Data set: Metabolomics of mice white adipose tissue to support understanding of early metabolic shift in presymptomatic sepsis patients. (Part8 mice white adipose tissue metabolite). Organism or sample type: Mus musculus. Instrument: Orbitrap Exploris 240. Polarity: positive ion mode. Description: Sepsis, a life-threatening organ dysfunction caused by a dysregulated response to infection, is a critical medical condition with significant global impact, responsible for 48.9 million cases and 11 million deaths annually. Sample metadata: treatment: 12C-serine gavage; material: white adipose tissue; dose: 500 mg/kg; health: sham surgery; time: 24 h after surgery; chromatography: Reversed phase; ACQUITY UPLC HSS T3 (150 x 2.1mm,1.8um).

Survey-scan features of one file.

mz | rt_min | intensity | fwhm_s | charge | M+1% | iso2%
209.138 | 6.19 | 4.7e5 | 3 | - | - | -
87.044 | 6.19 | 1.1e5 | 10 | - | - | -
177.076 | 6.19 | 1.1e5 | 5 | - | - | -
433.791 | 6.19 | 1.0e5 | 5 | - | - | -
334.479 | 6.19 | 9.7e4 | 7 | 2 | 51 | -
128.071 | 6.19 | 7.5e4 | 104 | - | - | -
160.133 | 6.20 | 5.6e4 | 5 | - | - | -
171.115 | 6.21 | 2.8e5 | 3 | - | - | -
109.101 | 6.21 | 1.5e5 | 3 | - | - | -
127.125 | 6.21 | 8.0e4 | 3 | - | - | -
148.097 | 6.21 | 7.5e4 | 155 | - | - | -
156.152 | 6.21 | 6.4e4 | 3 | - | - | -
517.356 | 6.21 | 5.6e4 | 5 | 2 | 51 | -
374.239 | 6.22 | 3.2e5 | 3 | 1 | 15 | -
73.065 | 6.22 | 2.4e5 | 3 | - | - | -
173.081 | 6.22 | 1.5e5 | 3 | - | - | -
305.157 | 6.22 | 1.2e5 | 3 | - | - | -
190.107 | 6.22 | 1.2e5 | 3 | - | - | -
185.115 | 6.22 | 9.6e4 | 3 | - | - | -
302.206 | 6.22 | 7.8e4 | 3 | - | - | -
137.060 | 6.22 | 5.7e4 | 7 | - | - | -
432.280 | 6.23 | 2.0e5 | 3 | - | - | -
357.212 | 6.23 | 1.7e5 | 7 | - | - | -
372.186 | 6.27 | 3.8e5 | 3 | - | - | -
187.144 | 6.27 | 1.9e5 | 3 | - | - | -
254.094 | 6.27 | 1.5e5 | 4 | - | - | -
170.117 | 6.27 | 1.2e5 | 4 | - | - | -
209.138 | 6.28 | 5.0e5 | 4 | - | - | -
133.076 | 6.28 | 3.7e5 | 3 | - | - | -
157.086 | 6.28 | 1.4e5 | 5 | - | - | -
69.070 | 6.28 | 7.5e4 | 16 | - | - | -
300.217 | 6.28 | 7.4e4 | 4 | - | - | -
103.075 | 6.28 | 7.0e4 | 23 | - | - | -
175.096 | 6.29 | 5.8e4 | 9 | - | - | -
330.212 | 6.31 | 2.3e5 | 4 | - | - | -
122.096 | 6.31 | 1.7e5 | 4 | - | - | -
360.238 | 6.31 | 8.4e4 | 3 | - | - | -
263.149 | 6.31 | 7.3e4 | 4 | - | - | -
227.175 | 6.32 | 3.8e5 | 5 | 1 | 13 | -
341.181 | 6.32 | 1.9e5 | 3 | - | - | -
185.079 | 6.32 | 7.1e4 | 4 | - | - | -
882.568 | 6.32 | 6.0e4 | 3 | - | - | -
169.086 | 6.33 | 3.5e5 | 5 | - | - | -
344.207 | 6.33 | 1.7e5 | 3 | - | - | -
204.123 | 6.33 | 1.3e5 | 3 | - | - | -
476.306 | 6.33 | 9.1e4 | 3 | - | - | -
183.102 | 6.34 | 4.9e5 | 5 | 1 | 11 | -
187.097 | 6.34 | 1.6e5 | 4 | - | - | -
199.144 | 6.34 | 1.4e5 | 4 | - | - | -
284.170 | 6.34 | 1.3e5 | 3 | - | - | -
267.144 | 6.34 | 1.3e5 | 3 | - | - | -
388.233 | 6.34 | 1.2e5 | 3 | - | - | -
266.147 | 6.34 | 1.1e5 | 4 | - | - | -
540.029 | 6.34 | 1.1e5 | 8 | 3 | 110 | -
152.020 | 6.34 | 9.0e4 | 4 | - | - | -
405.524 | 6.34 | 7.5e4 | 8 | - | - | -
405.273 | 6.34 | 7.4e4 | 7 | 2 | 72 | -
278.186 | 6.35 | 4.3e5 | 3 | 2 | 27 | -
165.091 | 6.35 | 1.3e5 | 8 | - | - | -
158.096 | 6.35 | 9.5e4 | 224 | - | - | -
418.265 | 6.36 | 3.0e5 | 4 | 1 | 21 | -
239.137 | 6.36 | 2.1e5 | 4 | - | - | -
172.133 | 6.36 | 1.8e5 | 4 | - | - | -
223.094 | 6.36 | 9.0e4 | 21 | - | - | -
149.023 | 6.36 | 8.9e4 | 6 | - | - | -
503.325 | 6.37 | 6.0e5 | 3 | 1 | 28 | 31
252.166 | 6.37 | 4.3e5 | 3 | 2 | 29 | -
167.107 | 6.37 | 2.4e5 | 8 | - | - | -
156.138 | 6.37 | 2.3e5 | 3 | - | - | -
225.110 | 6.37 | 1.8e5 | 7 | - | - | -
253.227 | 6.37 | 1.6e5 | 3 | - | - | -
185.117 | 6.37 | 1.1e5 | 10 | - | - | -
287.081 | 6.37 | 9.9e4 | 3 | - | - | -
211.094 | 6.37 | 7.9e4 | 23 | - | - | -
253.164 | 6.38 | 5.5e5 | 4 | 1 | 10 | -
416.213 | 6.38 | 3.9e5 | 3 | - | - | -
416.228 | 6.38 | 3.4e5 | 3 | 1 | 22 | -
259.117 | 6.38 | 6.3e4 | 3 | - | - | -
188.152 | 6.40 | 3.4e5 | 3 | - | - | -
102.091 | 6.40 | 1.6e5 | 16 | - | - | -
283.213 | 6.40 | 1.1e5 | 3 | - | - | -
199.097 | 6.40 | 8.4e4 | 10 | - | - | -
181.086 | 6.40 | 8.3e4 | 4 | - | - | -
128.131 | 6.40 | 7.8e4 | 3 | - | - | -
581.380 | 6.41 | 1.0e5 | 3 | - | - | -
149.074 | 6.42 | 3.0e5 | 3 | - | - | -
301.119 | 6.42 | 2.3e5 | 2 | - | - | -
261.127 | 6.42 | 1.9e5 | 3 | - | - | -
419.775 | 6.42 | 1.6e5 | 4 | 2 | 52 | -
278.232 | 6.42 | 1.4e5 | 4 | - | - | -
197.128 | 6.42 | 6.9e4 | 4 | - | - | -
237.133 | 6.42 | 6.2e4 | 3 | - | - | -
211.144 | 6.43 | 1.1e5 | 5 | - | - | -
175.090 | 6.43 | 6.8e4 | 36 | - | - | -
358.222 | 6.44 | 3.7e5 | 3 | - | - | -
374.239 | 6.44 | 1.9e5 | 4 | - | - | -
279.135 | 6.44 | 1.5e5 | 4 | - | - | -
207.099 | 6.44 | 6.3e4 | 4 | - | - | -
202.180 | 6.46 | 4.4e5 | 3 | - | - | -
81.070 | 6.46 | 3.0e5 | 3 | - | - | -
